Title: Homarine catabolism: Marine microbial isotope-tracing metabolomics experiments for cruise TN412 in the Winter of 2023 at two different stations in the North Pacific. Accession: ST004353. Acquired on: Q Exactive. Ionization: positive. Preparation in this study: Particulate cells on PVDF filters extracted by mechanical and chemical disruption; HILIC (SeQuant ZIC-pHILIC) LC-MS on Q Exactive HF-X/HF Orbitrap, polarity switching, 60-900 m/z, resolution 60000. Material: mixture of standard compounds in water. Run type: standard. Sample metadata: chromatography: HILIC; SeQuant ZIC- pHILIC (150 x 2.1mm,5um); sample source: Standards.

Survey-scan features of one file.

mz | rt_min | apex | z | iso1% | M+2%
168.044 | 12.33 | 4.1e6 | 1 | 4 | 4
83.061 | 12.33 | 5.8e5 | - | - | -
106.050 | 12.39 | 8.3e5 | - | - | -
114.092 | 12.43 | 4.5e5 | - | - | -
308.091 | 12.47 | 8.3e5 | 1 | 11 | 4
92.037 | 12.51 | 4.4e5 | - | - | -
84.045 | 12.56 | 3.7e5 | 1 | 6 | -
148.061 | 12.61 | 2.4e6 | 1 | 6 | 1
355.074 | 12.61 | 6.0e5 | 1 | 12 | 11
130.050 | 12.61 | 5.1e5 | 1 | 5 | -
113.071 | 12.68 | 4.4e5 | 1 | 6 | -
176.103 | 12.72 | 4.7e6 | 1 | 7 | 1
159.077 | 12.72 | 3.3e6 | 1 | 7 | -
140.004 | 12.72 | 2.8e5 | - | - | -
183.029 | 12.78 | 2.8e5 | - | - | -
184.073 | 12.79 | 1.2e7 | 1 | 5 | 1
122.073 | 12.79 | 5.5e5 | 1 | 5 | 35
92.037 | 12.79 | 4.7e5 | - | - | -
399.145 | 12.81 | 9.2e5 | 1 | 18 | 4
134.045 | 12.87 | 5.3e5 | - | - | -
269.063 | 12.92 | 5.4e5 | 1 | 11 | -
164.067 | 12.95 | 4.9e6 | - | - | -
166.065 | 12.95 | 7.5e5 | - | - | -
83.061 | 12.95 | 5.4e5 | - | - | -
197.009 | 12.96 | 3.7e5 | - | - | -
73.077 | 12.98 | 3.4e5 | - | - | -
61.040 | 13.04 | 2.7e5 | - | - | -
273.120 | 13.10 | 4.7e5 | 1 | 13 | -
73.077 | 13.10 | 3.1e5 | - | - | -
112.087 | 13.10 | 3.0e5 | - | - | -
97.077 | 13.10 | 2.7e5 | - | - | -
241.031 | 13.19 | 8.5e5 | 1 | 8 | 11
74.097 | 13.24 | 8.8e5 | - | - | -
309.041 | 13.24 | 2.9e5 | - | - | -
263.037 | 13.24 | 2.7e5 | 1 | 28 | -
104.071 | 13.26 | 7.1e5 | - | - | -
223.056 | 13.27 | 1.4e6 | 1 | 12 | 15
182.030 | 13.27 | 1.0e6 | - | - | -
367.094 | 13.27 | 9.3e5 | 1 | 6 | -
200.040 | 13.27 | 5.1e5 | - | - | -
177.051 | 13.27 | 3.9e5 | 1 | 10 | 16
205.046 | 13.27 | 3.4e5 | 1 | 11 | 16
300.056 | 13.27 | 3.2e5 | 1 | 20 | 16
259.030 | 13.27 | 3.0e5 | 1 | 14 | 17
198.007 | 13.29 | 3.9e5 | 1 | 6 | -
73.077 | 13.58 | 1.3e6 | - | - | -
98.072 | 13.58 | 7.1e5 | - | - | -
104.071 | 13.58 | 5.1e5 | - | - | -
122.007 | 13.58 | 4.5e5 | 1 | 14 | 15
83.061 | 13.58 | 3.9e5 | - | - | -
61.040 | 13.58 | 3.8e5 | - | - | -
112.087 | 13.58 | 3.4e5 | - | - | -
101.071 | 13.58 | 3.0e5 | - | - | -
75.056 | 13.58 | 2.7e5 | - | - | -
73.077 | 13.67 | 2.7e5 | - | - | -
104.071 | 13.69 | 4.6e5 | - | - | -
73.077 | 13.77 | 5.1e5 | - | - | -
104.071 | 13.77 | 4.4e5 | - | - | -
92.037 | 13.77 | 3.6e5 | - | - | -
85.029 | 13.81 | 3.2e5 | - | - | -
92.037 | 13.86 | 3.8e5 | - | - | -
103.039 | 13.88 | 2.9e5 | - | - | -
324.129 | 13.89 | 9.5e5 | 1 | 12 | 2
205.071 | 13.89 | 6.4e5 | 1 | 12 | -
85.029 | 13.89 | 4.4e5 | - | - | -
307.102 | 13.91 | 3.5e5 | 1 | 14 | -
140.004 | 13.94 | 2.9e5 | - | - | -
82.538 | 13.95 | 3.9e5 | - | - | -
62.061 | 14.00 | 2.5e6 | 1 | 3 | -
92.037 | 14.03 | 3.1e5 | - | - | -
114.092 | 14.12 | 4.3e5 | - | - | -
83.061 | 14.12 | 3.7e5 | 1 | 8 | -
82.538 | 14.14 | 3.7e5 | - | - | -
104.071 | 14.20 | 4.5e5 | - | - | -
291.130 | 14.23 | 6.5e5 | 1 | 11 | -
181.031 | 14.31 | 1.0e6 | - | - | -
183.029 | 14.31 | 2.8e5 | - | - | -
239.022 | 14.31 | 2.8e5 | - | - | -
88.076 | 14.37 | 2.7e5 | - | - | -
92.037 | 14.39 | 3.8e5 | - | - | -
104.107 | 14.45 | 3.2e7 | 1 | 6 | -
140.004 | 14.45 | 3.0e5 | - | - | -
73.077 | 14.46 | 3.9e5 | - | - | -
122.007 | 14.46 | 3.6e5 | - | - | -
61.040 | 14.46 | 3.6e5 | - | - | -
94.046 | 14.51 | 1.1e6 | 1 | 14 | -
62.061 | 14.57 | 5.3e5 | - | - | -
92.037 | 14.60 | 3.8e5 | - | - | -
73.077 | 14.62 | 3.1e5 | - | - | -
118.087 | 14.69 | 4.2e5 | - | - | -
104.071 | 14.69 | 3.9e5 | - | - | -
114.092 | 14.76 | 4.4e5 | - | - | -
82.538 | 14.79 | 4.1e5 | - | - | -
92.037 | 14.88 | 4.0e5 | - | - | -
83.061 | 14.94 | 2.8e5 | - | - | -
62.061 | 14.99 | 4.6e5 | 1 | 2 | -
140.004 | 15.00 | 2.8e5 | - | - | -
83.061 | 15.07 | 2.9e5 | - | - | -
104.071 | 15.08 | 3.7e5 | - | - | -
61.040 | 15.17 | 3.5e5 | - | - | -
83.061 | 15.22 | 2.9e5 | - | - | -
202.997 | 15.25 | 3.7e5 | 1 | 12 | 19
84.012 | 15.27 | 3.5e5 | 1 | 5 | -
104.071 | 15.48 | 3.7e5 | - | - | -
104.071 | 15.64 | 3.8e5 | - | - | -
118.087 | 15.65 | 4.3e5 | - | - | -
83.061 | 15.65 | 4.1e5 | 1 | 5 | -
61.040 | 15.78 | 4.0e5 | - | - | -
83.061 | 15.88 | 3.5e5 | - | - | -
75.056 | 15.88 | 2.7e5 | - | - | -
140.004 | 15.91 | 2.7e5 | - | - | -
61.040 | 16.04 | 3.8e5 | - | - | -
61.040 | 16.10 | 3.7e5 | - | - | -
82.538 | 16.12 | 4.3e5 | - | - | -
118.087 | 16.19 | 3.9e5 | - | - | -
104.071 | 16.21 | 3.5e5 | - | - | -
104.071 | 16.36 | 3.5e5 | - | - | -
140.004 | 16.36 | 2.9e5 | - | - | -
92.037 | 16.50 | 3.1e5 | - | - | -
75.056 | 16.52 | 2.6e5 | - | - | -
104.071 | 16.61 | 3.7e5 | - | - | -
84.012 | 16.64 | 3.5e5 | - | - | -
140.004 | 16.69 | 2.8e5 | - | - | -
116.071 | 16.72 | 2.8e5 | 1 | 8 | -
133.097 | 16.75 | 5.1e5 | 1 | 6 | -
163.108 | 16.81 | 3.0e5 | 1 | 10 | -
61.040 | 16.86 | 4.3e5 | - | - | -
104.071 | 17.04 | 3.3e5 | - | - | -
104.071 | 17.23 | 3.4e5 | - | - | -
140.004 | 17.38 | 2.7e5 | - | - | -
84.012 | 17.54 | 3.6e5 | - | - | -
102.022 | 17.54 | 2.8e5 | - | - | -
140.004 | 17.60 | 2.7e5 | - | - | -
92.037 | 17.71 | 3.0e5 | - | - | -
61.040 | 17.72 | 4.6e5 | - | - | -
75.056 | 17.72 | 3.1e5 | - | - | -
140.004 | 18.03 | 3.0e5 | - | - | -
75.056 | 18.11 | 2.9e5 | - | - | -
140.004 | 18.26 | 2.9e5 | - | - | -
75.056 | 18.30 | 2.7e5 | - | - | -
61.040 | 18.37 | 4.5e5 | - | - | -
102.022 | 18.37 | 2.6e5 | - | - | -
75.056 | 18.43 | 2.9e5 | - | - | -
147.113 | 18.67 | 3.1e5 | - | - | -
75.056 | 18.71 | 2.8e5 | - | - | -
61.040 | 18.74 | 4.9e5 | - | - | -
102.022 | 18.81 | 2.7e5 | - | - | -
257.933 | 19.09 | 1.2e6 | - | - | -
84.012 | 19.15 | 3.1e5 | - | - | -
75.056 | 19.15 | 2.8e5 | - | - | -
114.092 | 19.24 | 5.0e5 | - | - | -
61.040 | 19.27 | 4.6e5 | - | - | -
75.056 | 19.41 | 2.9e5 | - | - | -
175.119 | 19.52 | 2.8e6 | 1 | 6 | -
84.012 | 19.53 | 3.5e5 | - | - | -
104.071 | 19.53 | 2.9e5 | - | - | -
75.056 | 19.53 | 2.8e5 | - | - | -
102.022 | 19.53 | 2.7e5 | - | - | -
140.004 | 19.55 | 2.8e5 | - | - | -
102.022 | 19.70 | 2.6e5 | - | - | -
102.022 | 19.83 | 2.7e5 | - | - | -
104.071 | 19.86 | 2.8e5 | - | - | -
84.012 | 19.87 | 3.4e5 | - | - | -
118.087 | 19.87 | 3.0e5 | - | - | -
95.050 | 19.89 | 2.6e5 | - | - | -
140.004 | 19.91 | 2.7e5 | - | - | -
75.056 | 19.94 | 2.8e5 | - | - | -
114.092 | 19.97 | 4.7e5 | - | - | -
75.056 | 20.00 | 3.2e5 | - | - | -
114.092 | 20.03 | 5.1e5 | - | - | -
140.004 | 20.08 | 2.7e5 | - | - | -
95.050 | 20.15 | 2.7e5 | - | - | -
84.012 | 20.18 | 3.3e5 | - | - | -
75.056 | 20.34 | 2.9e5 | - | - | -
75.056 | 20.42 | 2.9e5 | - | - | -
95.050 | 20.46 | 3.0e5 | - | - | -
102.022 | 20.57 | 2.9e5 | - | - | -
95.050 | 20.63 | 2.8e5 | - | - | -
75.056 | 20.66 | 3.2e5 | - | - | -
84.012 | 20.70 | 3.2e5 | - | - | -
102.022 | 20.71 | 3.0e5 | - | - | -
118.087 | 20.85 | 3.3e5 | - | - | -
104.071 | 20.90 | 3.0e5 | - | - | -
118.087 | 20.91 | 3.1e5 | - | - | -
75.056 | 20.99 | 3.2e5 | - | - | -
84.012 | 21.04 | 3.2e5 | - | - | -
95.050 | 21.07 | 2.8e5 | - | - | -
75.056 | 21.16 | 3.3e5 | - | - | -
95.050 | 21.24 | 2.8e5 | - | - | -
84.012 | 21.25 | 3.1e5 | - | - | -
102.022 | 21.33 | 2.7e5 | - | - | -
95.050 | 21.59 | 2.8e5 | - | - | -
102.022 | 21.75 | 2.8e5 | - | - | -
84.012 | 21.81 | 3.1e5 | - | - | -
104.071 | 21.81 | 2.8e5 | - | - | -
98.072 | 21.84 | 3.0e5 | - | - | -
84.012 | 21.90 | 3.1e5 | - | - | -
114.092 | 22.12 | 5.4e5 | - | - | -
95.050 | 22.12 | 3.6e5 | - | - | -
102.022 | 22.12 | 3.0e5 | - | - | -
84.012 | 22.40 | 3.3e5 | - | - | -
98.072 | 22.49 | 2.9e5 | - | - | -
102.022 | 22.58 | 2.8e5 | - | - | -
75.056 | 22.63 | 3.4e5 | - | - | -
74.061 | 22.64 | 2.8e5 | - | - | -
98.072 | 22.69 | 3.0e5 | - | - | -
118.087 | 22.78 | 4.0e5 | - | - | -
95.050 | 22.81 | 4.2e5 | - | - | -
118.035 | 22.81 | 2.6e5 | - | - | -
75.056 | 22.88 | 3.3e5 | - | - | -
140.004 | 22.88 | 2.9e5 | - | - | -
98.072 | 22.94 | 2.9e5 | - | - | -
140.004 | 22.99 | 2.7e5 | - | - | -
84.012 | 23.03 | 3.9e5 | - | - | -
114.092 | 23.08 | 4.4e5 | - | - | -
95.050 | 23.09 | 4.6e5 | - | - | -
113.116 | 23.09 | 3.4e5 | - | - | -
95.086 | 23.11 | 3.9e5 | - | - | -
60.045 | 23.11 | 2.9e5 | - | - | -
140.004 | 23.19 | 3.4e5 | - | - | -
95.050 | 23.22 | 4.8e5 | - | - | -
114.092 | 23.23 | 4.8e5 | - | - | -
140.004 | 23.25 | 3.9e5 | - | - | -
84.012 | 23.28 | 4.8e5 | - | - | -
132.966 | 23.28 | 2.9e5 | - | - | -
118.035 | 23.30 | 4.4e5 | - | - | -
60.045 | 23.37 | 3.6e5 | - | - | -
140.004 | 23.45 | 3.5e5 | - | - | -
75.056 | 23.45 | 2.8e5 | - | - | -
85.077 | 23.46 | 6.9e5 | 1 | 4 | -
74.061 | 23.46 | 4.2e5 | - | - | -
98.072 | 23.46 | 3.5e5 | - | - | -
103.087 | 23.46 | 3.2e5 | - | - | -
118.035 | 23.50 | 4.9e5 | - | - | -
75.056 | 23.53 | 3.2e5 | - | - | -
74.061 | 23.54 | 4.6e5 | - | - | -
60.045 | 23.56 | 4.3e5 | - | - | -
118.035 | 23.65 | 5.3e5 | - | - | -
140.004 | 23.68 | 3.4e5 | - | - | -
84.012 | 23.76 | 5.0e5 | - | - | -
75.056 | 23.76 | 3.2e5 | - | - | -
60.045 | 23.79 | 5.6e5 | - | - | -
116.002 | 23.85 | 3.6e5 | - | - | -
74.061 | 23.88 | 5.5e5 | - | - | -
140.004 | 23.91 | 3.4e5 | - | - | -
118.035 | 23.92 | 5.6e5 | - | - | -
140.004 | 23.97 | 3.0e5 | - | - | -
74.061 | 23.99 | 7.3e5 | - | - | -
132.966 | 24.00 | 4.0e5 | - | - | -
116.002 | 24.02 | 3.6e5 | - | - | -
118.035 | 24.06 | 6.2e5 | - | - | -
114.092 | 24.06 | 6.0e5 | - | - | -
101.026 | 24.06 | 5.6e5 | - | - | -
84.012 | 24.06 | 4.7e5 | - | - | -
85.077 | 24.09 | 5.6e5 | - | - | -
118.035 | 24.17 | 6.3e5 | - | - | -
84.012 | 24.21 | 4.9e5 | - | - | -
94.046 | 24.24 | 7.1e5 | - | - | -
119.082 | 24.24 | 3.0e5 | - | - | -
88.076 | 24.29 | 2.8e5 | - | - | -
96.958 | 24.34 | 3.2e5 | - | - | -
128.954 | 24.35 | 4.0e5 | - | - | -
128.954 | 24.40 | 4.4e5 | - | - | -
120.973 | 24.41 | 3.1e5 | - | - | -
114.092 | 24.46 | 5.8e5 | - | - | -
84.012 | 24.46 | 4.6e5 | - | - | -
120.973 | 24.50 | 2.7e5 | - | - | -
118.035 | 24.54 | 5.7e5 | - | - | -
114.092 | 24.67 | 5.9e5 | - | - | -
231.116 | 24.76 | 3.3e6 | 1 | 11 | -
212.074 | 24.76 | 3.5e5 | 1 | 16 | -
118.065 | 24.78 | 2.0e6 | 1 | 9 | -
88.076 | 24.80 | 3.0e5 | - | - | -
61.040 | 24.81 | 8.5e5 | - | - | -
118.035 | 24.86 | 5.7e5 | - | - | -
74.061 | 24.92 | 1.6e6 | - | - | -
95.050 | 24.92 | 1.4e6 | - | - | -
60.045 | 24.92 | 8.0e5 | - | - | -
103.087 | 24.92 | 5.3e5 | - | - | -
